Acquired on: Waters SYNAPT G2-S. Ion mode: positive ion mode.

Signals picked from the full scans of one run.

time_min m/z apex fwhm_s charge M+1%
9.47 737.4773 1.6e4 25 - -
9.47 704.4357 1.6e4 39 - -
9.47 689.4311 1.5e4 60 - -
9.47 781.4988 1.4e4 53 - -
9.47 819.5125 1.2e4 60 - -
9.47 694.9298 9.8e3 65 - -
9.47 741.4756 9.7e3 43 - -
9.47 755.4843 9.4e3 34 - -
9.47 659.4067 8.9e3 114 - -
9.47 743.4563 8.6e3 67 - -
9.47 607.3741 7.6e3 26 - -
9.47 653.4035 7.3e3 78 - -
9.47 780.5065 6.9e3 21 - -
9.47 704.1079 6.5e3 30 - -
9.47 841.5440 5.6e3 25 - -
9.54 524.3688 1.8e6 18 - -
9.54 664.4281 1.9e4 23 - -
9.54 759.4771 1.8e4 55 2 69
9.54 738.4630 1.8e4 60 - -
9.54 746.4665 1.4e4 42 - -
9.54 730.4520 1.4e4 30 2 71
9.54 748.4754 1.4e4 43 - -
9.54 833.5357 1.3e4 18 - -
9.54 802.5039 1.2e4 64 - -
9.54 814.5135 9.9e3 85 - -
9.54 792.5072 9.6e3 64 - -
9.54 660.4059 9.2e3 60 - -
9.54 626.3932 7.8e3 44 - -
9.54 736.2491 7.4e3 39 - -
9.54 752.8058 5.4e3 39 - -
9.54 700.4511 5.1e3 34 - -
9.62 723.4532 2.0e4 47 - -
9.62 749.4740 1.8e4 42 - -
9.62 716.4423 1.7e4 35 2 72
9.62 790.4924 1.7e4 43 1 78
9.62 715.4599 1.7e4 13 1 48
9.62 679.4250 1.7e4 44 2 53
9.62 762.4760 1.7e4 46 1 51
9.62 766.4911 1.7e4 35 - -
9.62 797.4959 1.7e4 63 1 52
9.62 706.4390 1.7e4 51 - -
9.62 772.4862 1.6e4 51 - -
9.62 705.4387 1.6e4 55 2 52
9.62 768.4720 1.6e4 51 - -
9.62 739.4530 1.6e4 53 1 68
9.62 685.4226 1.6e4 34 - -
9.62 711.4499 1.6e4 64 - -
9.62 805.5098 1.5e4 69 - -
9.62 828.5286 1.5e4 48 - -
9.62 796.5015 1.4e4 47 - -
9.62 713.4479 1.4e4 56 - -
9.62 806.5055 1.4e4 26 - -
9.62 758.4819 1.4e4 60 - -
9.62 707.4356 1.4e4 43 - -
9.62 834.5244 1.4e4 34 - -
9.62 756.4666 1.4e4 56 - -
9.62 682.4246 1.4e4 60 - -
9.62 777.4936 1.4e4 46 - -
9.62 668.4114 1.3e4 63 - -
9.62 773.4835 1.3e4 48 - -
9.62 775.4873 1.3e4 56 - -
9.62 837.5252 1.3e4 43 - -
9.62 654.4017 1.3e4 30 - -
9.62 788.4842 1.3e4 46 - -
9.62 692.4375 1.2e4 51 - -
9.62 786.5971 1.2e4 39 - -
9.62 671.4113 1.2e4 72 - -
9.62 678.4116 1.1e4 30 - -
9.62 690.4354 1.1e4 51 - -
9.62 675.4194 1.1e4 90 3 86
9.62 737.9654 1.1e4 39 - -
9.62 835.5172 1.1e4 30 1 85
9.62 784.5025 1.1e4 60 - -
9.62 722.2707 1.1e4 42 - -
9.62 760.5814 1.0e4 38 - -
9.62 786.4921 1.0e4 60 - -
9.62 650.4065 1.0e4 60 - -
9.62 738.9553 1.0e4 56 - -
9.62 817.5265 1.0e4 42 - -
9.62 729.4473 1.0e4 35 - -
9.62 669.4129 1.0e4 56 - -
9.62 770.4886 1.0e4 25 - -
9.62 718.4397 9.7e3 85 - -
9.62 812.0067 9.5e3 55 2 157
9.62 662.4131 9.4e3 68 - -
9.62 763.4904 9.3e3 39 - -
9.62 809.4962 9.2e3 46 - -
9.62 700.9455 8.4e3 30 - -
9.62 745.4534 8.4e3 39 2 109
9.62 824.5320 8.4e3 59 - -
9.62 730.0510 8.2e3 39 - -
9.62 754.4566 7.9e3 69 - -
9.62 774.9841 7.9e3 39 - -
9.62 767.8170 7.6e3 39 - -
9.62 763.1437 7.6e3 26 3 113
9.62 773.9954 7.5e3 39 - -
9.62 751.9814 7.3e3 46 - -
9.62 675.9122 7.2e3 46 - -
9.62 797.6921 7.1e3 35 - -
9.62 700.8338 6.8e3 47 - -
9.62 830.5288 6.4e3 39 - -
9.62 718.7821 5.9e3 34 3 112
9.62 738.1281 5.9e3 39 - -
9.62 738.0636 5.6e3 34 - -
9.68 695.4253 1.8e4 39 - -
9.68 720.4502 1.8e4 30 1 67
9.68 717.4477 1.8e4 51 1 60
9.68 712.4393 1.8e4 16 - -
9.68 753.4684 1.8e4 51 - -
9.68 698.4343 1.8e4 30 1 43
9.68 733.4577 1.7e4 64 1 58
9.68 697.4305 1.6e4 63 - -
9.68 674.4156 1.6e4 51 2 41
9.68 742.4618 1.6e4 34 1 75
9.68 783.4868 1.5e4 39 - -
9.68 747.4675 1.5e4 56 2 49
9.68 779.4833 1.5e4 26 1 60
9.68 750.4636 1.5e4 47 1 56
9.68 703.4344 1.5e4 42 - -
9.68 711.4419 1.4e4 48 - -
9.68 789.4916 1.4e4 47 - -
9.68 804.5036 1.3e4 64 - -
9.68 810.5145 1.3e4 60 - -
9.68 749.4636 1.3e4 26 2 57
9.68 778.4889 1.3e4 65 - -
9.68 645.3967 1.2e4 44 - -
9.68 777.4770 1.2e4 30 - -
9.68 787.4947 1.2e4 60 1 79
9.68 691.4302 1.2e4 72 - -
9.68 682.4342 1.2e4 60 - -
9.68 709.9379 1.2e4 34 - -
9.68 692.4244 1.1e4 60 2 76
9.68 661.4102 1.1e4 64 - -
9.68 754.4841 1.1e4 47 - -
9.68 748.4636 1.1e4 60 - -
9.68 795.5114 1.1e4 63 - -
9.68 750.6638 9.9e3 47 - -
9.68 823.5123 9.9e3 55 - -
9.68 744.8605 9.6e3 25 - -
9.68 832.5190 9.5e3 51 - -
9.68 742.0553 9.4e3 34 - -
9.68 657.4010 9.3e3 38 2 60
9.68 708.9439 9.2e3 60 - -
9.68 706.8343 8.8e3 30 - -
9.68 750.8637 8.0e3 34 - -
9.68 734.1195 8.0e3 56 3 130
9.68 677.6126 7.7e3 35 - -
9.68 740.8694 7.6e3 46 - -
9.68 712.8371 7.6e3 42 - -
9.68 744.9711 7.5e3 81 - -
9.68 684.7612 7.3e3 38 - -
9.68 707.0321 7.3e3 30 - -
9.68 804.0037 7.1e3 30 - -
9.68 712.9452 7.0e3 73 - -
9.68 828.5164 6.8e3 51 - -
9.68 694.7639 6.5e3 93 - -
9.68 714.1098 6.3e3 72 3 185
9.68 708.7791 6.3e3 25 3 109
9.68 628.3861 6.1e3 39 - -
9.68 726.4713 6.1e3 64 - -
9.68 624.3839 6.1e3 68 - -
9.68 705.1024 6.0e3 55 - -
9.68 713.9464 5.7e3 35 - -
9.68 819.0126 5.5e3 43 - -
9.68 678.9339 5.0e3 30 - -
9.75 752.4734 1.5e4 47 2 61
9.75 683.4202 1.5e4 51 2 49
9.75 693.4423 1.5e4 44 2 43
9.75 800.5029 1.5e4 60 - -
9.75 686.4253 1.4e4 30 2 51
9.75 688.4252 1.4e4 72 - -
9.75 702.4343 1.4e4 51 - -
9.75 808.5802 1.3e4 30 - -
9.75 782.4813 1.3e4 51 2 73
9.75 647.3997 1.3e4 30 - -
9.75 677.4184 1.2e4 43 - -
9.75 733.4693 1.2e4 77 - -
9.75 726.4508 1.2e4 44 2 67
9.75 673.4185 1.2e4 47 - -
9.75 765.4738 1.2e4 55 - -
9.75 841.5159 1.1e4 44 - -
9.75 831.5249 1.0e4 65 1 79
9.75 762.2705 9.7e3 51 - -
9.75 648.3998 9.5e3 43 - -
9.75 817.5079 9.4e3 51 - -
9.75 687.9236 9.4e3 72 - -
9.75 709.7732 9.3e3 42 - -
9.75 653.4039 9.2e3 68 - -
9.75 667.4157 9.2e3 60 - -
9.75 761.4704 9.2e3 51 - -
9.75 846.5343 9.2e3 30 1 85
9.75 830.5124 9.1e3 30 - -
9.75 771.0793 8.7e3 21 - -
9.75 813.5207 8.6e3 63 - -
9.75 731.8626 8.4e3 42 - -
9.75 706.6356 8.4e3 60 - -
9.75 769.4882 7.7e3 148 - -
9.75 809.5238 7.2e3 72 - -
9.75 644.4030 7.1e3 51 - -
9.75 704.9344 6.9e3 59 - -
9.75 679.7586 6.8e3 25 - -
9.75 695.0306 6.8e3 34 - -
9.75 732.4767 5.9e3 48 - -
9.75 170.0961 5.1e3 245 - -
9.83 782.5650 3.4e4 26 1 51
9.83 701.4417 1.6e4 44 - -
9.83 715.4442 1.6e4 39 - -
9.83 793.4945 1.5e4 44 1 81
9.83 757.4740 1.3e4 51 - -
9.83 751.4836 1.2e4 77 - -
9.83 663.4074 1.1e4 65 - -
9.83 742.4746 1.0e4 63 - -
9.83 767.9765 9.2e3 59 - -
9.83 751.2899 9.0e3 39 - -
9.83 829.5179 8.7e3 56 - -
9.83 843.5277 7.9e3 42 - -
9.83 756.9737 7.5e3 30 - -
9.83 770.4949 6.9e3 42 - -
9.83 839.5390 6.8e3 39 - -
9.89 804.5463 3.3e4 17 1 42
9.89 820.5170 1.8e4 34 1 48
9.89 744.4666 1.5e4 63 - -
9.89 737.4651 1.1e4 63 - -
9.89 807.5149 1.1e4 68 - -
9.89 803.5001 1.0e4 68 - -
9.89 785.4883 1.0e4 72 - -
9.89 722.4632 9.5e3 62 - -
9.89 756.6623 7.9e3 51 - -
9.89 782.6853 7.9e3 35 - -
9.89 734.6651 7.7e3 47 - -
9.89 773.8781 7.7e3 42 - -
9.89 781.9922 7.6e3 63 - -
9.89 849.5312 7.1e3 60 - -
9.89 734.8660 6.9e3 30 - -
9.89 792.9975 6.7e3 38 2 124
9.89 672.9174 6.7e3 43 - -
9.89 689.0253 6.1e3 17 - -
9.89 781.0015 5.6e3 42 - -
9.89 690.2529 5.5e3 59 - -
9.89 768.3000 5.5e3 42 - -
9.89 759.6620 5.5e3 39 - -
9.97 735.4589 1.1e4 54 - -
9.97 696.4367 9.6e3 51 - -
9.97 712.4540 8.3e3 26 - -
9.97 833.5228 8.0e3 46 - -
9.97 718.0471 7.1e3 17 - -
9.97 698.0351 5.8e3 17 - -
9.97 772.4753 5.6e3 26 - -
9.97 729.1172 5.1e3 38 - -
10.04 776.4800 1.0e4 73 - -
10.04 756.2702 8.6e3 50 - -
10.04 708.2527 8.0e3 16 - -
10.04 731.4657 7.6e3 42 - -
10.04 771.4958 6.8e3 59 - -
10.04 707.9524 6.2e3 30 - -
10.04 660.4179 6.2e3 38 - -
10.04 780.3124 6.0e3 42 - -
10.04 783.4773 5.4e3 38 - -
10.04 759.0691 5.1e3 54 - -
10.12 700.4327 1.3e4 51 - -
10.12 770.4790 1.1e4 71 - -
10.12 822.5140 1.1e4 72 - -
10.12 812.5118 9.5e3 26 1 82
10.12 825.5196 9.1e3 34 - -
10.12 725.4651 8.5e3 93 - -
10.12 657.4081 8.3e3 42 - -
10.12 768.0778 8.2e3 42 - -
10.12 670.4151 7.7e3 64 - -
10.12 769.8850 7.3e3 17 - -
10.12 766.8868 7.2e3 47 - -
10.12 835.5288 6.7e3 59 - -
10.12 750.2648 6.7e3 25 - -
10.12 738.6621 6.5e3 16 - -
10.12 785.6862 6.5e3 38 - -
10.12 767.8763 6.3e3 30 - -
10.12 719.8612 6.1e3 26 - -
10.12 721.7803 5.9e3 47 - -
10.12 699.5998 5.9e3 59 - -
10.12 724.4628 5.7e3 47 - -
10.12 816.5125 5.6e3 62 - -
10.12 733.9522 5.5e3 58 - -
10.12 718.4638 5.0e3 74 - -
10.12 733.2512 4.7e3 17 - -
10.18 773.4957 8.8e3 38 - -
10.18 712.0457 5.1e3 17 - -
10.18 796.1072 4.9e3 21 - -
10.24 740.4740 9.6e3 63 - -
10.24 739.4804 7.9e3 29 - -
10.24 789.5036 5.9e3 50 - -
10.24 763.4855 5.8e3 62 - -
10.24 778.2985 5.7e3 38 - -
10.24 820.5086 5.4e3 50 - -
10.24 834.5229 5.4e3 41 - -
10.24 775.4988 5.2e3 26 - -
10.24 700.4480 5.1e3 55 - -
10.32 702.4477 7.8e3 46 - -
10.32 740.2777 7.1e3 26 - -
10.32 739.2783 6.7e3 34 - -
10.32 732.6576 6.0e3 50 - -
10.32 777.5045 5.6e3 55 - -
10.32 761.8763 5.2e3 21 - -
10.32 752.9697 5.0e3 29 - -
10.32 751.8797 4.7e3 26 - -
10.32 797.4893 4.2e3 75 - -
10.38 656.4106 8.5e3 12 - -
10.38 648.4023 5.8e3 26 - -
10.38 753.0694 5.4e3 58 - -
10.38 688.8285 5.0e3 29 - -
10.38 775.4807 4.9e3 53 - -
10.38 732.4478 4.6e3 33 - -
10.38 772.6877 4.5e3 29 - -
10.38 723.8527 4.3e3 17 - -
10.38 731.9639 4.3e3 29 - -
10.38 726.8545 4.2e3 21 - -
10.38 714.0526 4.1e3 50 - -
10.46 774.4809 6.2e3 41 - -
10.46 819.5267 4.9e3 55 - -
10.46 721.4725 4.8e3 55 - -
10.46 695.4401 4.8e3 58 - -
10.46 743.9790 3.8e3 46 - -
10.46 743.8664 3.6e3 26 - -
10.46 672.7466 3.6e3 21 - -
10.52 758.5652 4.3e4 26 1 44
10.52 780.5470 3.2e4 26 1 46
10.52 796.5170 1.6e4 34 1 58
10.52 697.4374 1.1e4 42 - -
10.52 848.5350 9.3e3 38 1 59
10.52 784.4924 7.0e3 43 - -
10.52 714.4397 6.6e3 62 - -
10.52 747.4581 5.7e3 38 - -
10.52 734.2719 5.1e3 38 - -
10.52 764.6788 5.0e3 38 - -
10.52 818.5143 4.6e3 50 - -
10.52 776.6792 4.6e3 21 - -
10.52 706.0429 4.5e3 58 - -
10.52 743.0756 4.3e3 17 - -
10.52 764.2781 4.0e3 29 - -
10.52 823.3084 3.3e3 17 - -
10.61 696.4443 9.3e3 21 - -
10.61 744.4730 6.1e3 45 - -
10.61 688.4361 6.0e3 24 - -
10.61 749.4706 5.5e3 34 - -
10.61 747.2632 5.5e3 16 - -
10.61 737.9650 5.4e3 29 - -
10.61 767.6753 4.8e3 25 - -
10.61 729.6502 4.7e3 29 - -
10.61 726.6544 4.7e3 50 - -
10.61 755.8747 4.6e3 21 - -
10.61 785.0921 4.6e3 17 - -
10.61 713.9433 4.5e3 34 - -
10.61 709.2413 4.5e3 29 - -
10.61 729.4686 4.4e3 53 - -
10.61 704.2722 4.4e3 16 - -
10.61 706.9345 4.2e3 38 - -
10.61 689.6006 4.0e3 50 3 99
10.61 737.2716 3.9e3 50 - -
10.61 796.8960 3.7e3 25 - -
10.61 723.9499 3.5e3 50 - -
10.61 785.2889 3.3e3 29 - -
10.61 716.6096 3.0e3 38 - -
10.67 668.4221 5.5e3 46 - -
10.67 747.0658 4.4e3 26 - -
10.67 682.4356 4.3e3 33 - -
10.67 720.8512 3.6e3 33 - -
10.67 748.2983 3.5e3 33 - -
10.67 728.7828 3.2e3 66 - -
10.73 776.2827 5.9e3 29 - -
10.73 674.4233 5.6e3 38 - -
10.73 788.2929 4.3e3 24 - -
10.73 684.4219 4.1e3 45 - -
10.73 817.5075 4.0e3 33 - -
10.73 709.0430 3.6e3 29 - -
10.73 795.9069 3.5e3 21 - -
10.73 750.0682 3.4e3 46 - -
10.73 779.2845 3.3e3 25 - -
10.81 776.4896 5.1e3 58 - -
10.81 770.6761 4.6e3 17 - -
10.81 746.0767 3.8e3 21 - -
10.81 767.2862 3.5e3 24 - -
10.81 765.3052 3.2e3 51 - -
10.81 775.2989 3.0e3 34 - -
10.87 728.4695 4.8e3 58 - -
10.87 715.4636 4.1e3 29 - -
10.87 728.2789 4.0e3 22 - -
10.87 797.5129 3.9e3 29 - -
10.87 786.4988 3.8e3 41 - -
10.87 789.4916 3.6e3 34 - -
10.87 740.9601 3.2e3 25 - -
10.87 775.0995 3.0e3 61 - -
10.95 729.4572 5.4e3 46 - -
10.95 733.4581 5.0e3 42 - -
10.95 699.4306 4.5e3 66 - -
10.95 719.2686 3.9e3 46 - -
10.95 711.8478 3.5e3 29 - -
10.95 686.4309 3.4e3 34 - -
10.95 723.8532 3.3e3 25 - -
10.95 761.6765 3.3e3 37 - -
11.01 798.5146 5.0e3 29 - -
11.01 719.4614 4.9e3 37 - -
11.01 694.4276 4.4e3 41 2 68
